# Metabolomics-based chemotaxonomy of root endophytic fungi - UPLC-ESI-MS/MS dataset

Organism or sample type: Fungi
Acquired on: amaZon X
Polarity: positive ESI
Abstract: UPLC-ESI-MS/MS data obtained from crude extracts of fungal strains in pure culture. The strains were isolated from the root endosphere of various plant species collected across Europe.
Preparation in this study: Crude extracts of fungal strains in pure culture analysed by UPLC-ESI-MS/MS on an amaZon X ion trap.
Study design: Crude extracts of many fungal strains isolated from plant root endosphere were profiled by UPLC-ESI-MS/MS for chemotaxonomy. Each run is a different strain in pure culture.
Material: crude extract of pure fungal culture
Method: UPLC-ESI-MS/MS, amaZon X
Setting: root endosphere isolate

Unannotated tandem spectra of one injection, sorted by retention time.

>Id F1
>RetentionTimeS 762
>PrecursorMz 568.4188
M/Z           norm. int.
289.0660      1.00
550.2477      0.86
404.1831      0.64
323.2803      0.44
259.0636      0.33
551.2810      0.31
387.1220      0.31
523.2314      0.30
549.1509      0.28
403.2082      0.25

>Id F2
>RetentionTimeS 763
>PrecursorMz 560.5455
M/Z           norm. int.
492.1894      1.00
323.1830      0.58
542.1827      0.30
493.1536      0.26
344.1201      0.22
511.2302      0.17
543.2418      0.15
510.1997      0.14
498.2754      0.14
324.2122      0.14

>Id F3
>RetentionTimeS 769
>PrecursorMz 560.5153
M/Z           norm. int.
492.1430      1.00
542.2298      0.86
323.1733      0.73
498.2538      0.63
516.2383      0.60
541.3608      0.44
543.1841      0.37
283.1890      0.35
234.1202      0.29
291.1335      0.23

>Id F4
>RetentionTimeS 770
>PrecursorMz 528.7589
M/Z           norm. int.
510.2077      1.00
511.2150      0.94
512.2318      0.85
462.1814      0.60
323.1291      0.49
249.0959      0.33
513.2095      0.33
376.1071      0.30
494.2017      0.28
509.1977      0.25

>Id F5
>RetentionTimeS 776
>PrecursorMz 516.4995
M/Z           norm. int.
498.2450      1.00
283.2239      0.52
499.2582      0.50
367.2061      0.22
500.2321      0.21
234.0730      0.13
349.1546      0.10
307.2346      0.09
366.1513      0.09
284.2072      0.06

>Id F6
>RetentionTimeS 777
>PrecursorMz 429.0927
M/Z           norm. int.
409.2710      1.00
411.2635      0.40
410.2998      0.29
393.2795      0.15
285.1267      0.11
394.2226      0.07
383.1982      0.06
145.0834      0.06
391.2520      0.05
365.2923      0.05

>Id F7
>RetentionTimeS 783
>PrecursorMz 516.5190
M/Z           norm. int.
498.2823      1.00
283.2193      0.61
499.2838      0.34
390.1946      0.21
366.2351      0.20
326.1166      0.20
284.2128      0.15
234.0777      0.14
307.1763      0.12
392.2050      0.11

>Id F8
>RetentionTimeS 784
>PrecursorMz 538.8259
M/Z           norm. int.
389.1909      1.00
519.2344      0.74
418.2122      0.43
404.1125      0.36
520.2352      0.33
254.9802      0.31
240.0387      0.18
419.2036      0.16
416.2222      0.14
211.9871      0.14

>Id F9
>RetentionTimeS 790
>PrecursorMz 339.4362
M/Z           norm. int.
321.3041      1.00
322.3630      0.19
303.2717      0.15
269.1607      0.10
255.1772      0.08
225.1207      0.07
167.1566      0.07
213.1116      0.06
265.1782      0.06
157.1356      0.06

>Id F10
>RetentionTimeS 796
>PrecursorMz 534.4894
M/Z           norm. int.
516.2611      1.00
517.2548      0.27
367.2064      0.24
283.2120      0.19
424.2256      0.16
349.2521      0.13
406.2210      0.11
213.1514      0.09
168.0636      0.08
438.1609      0.08

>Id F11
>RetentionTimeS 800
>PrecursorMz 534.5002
M/Z           norm. int.
516.2511      1.00
367.1866      0.31
517.2445      0.30
283.2362      0.22
424.2040      0.18
406.1955      0.18
349.2041      0.15
407.2472      0.11
168.0915      0.10
425.2263      0.07

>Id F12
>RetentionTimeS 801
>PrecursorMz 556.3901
M/Z           norm. int.
420.1659      1.00
389.1977      0.54
538.2299      0.53
380.1116      0.43
421.1957      0.33
286.0247      0.21
390.1577      0.13
459.1618      0.13
274.0352      0.12
381.1325      0.12
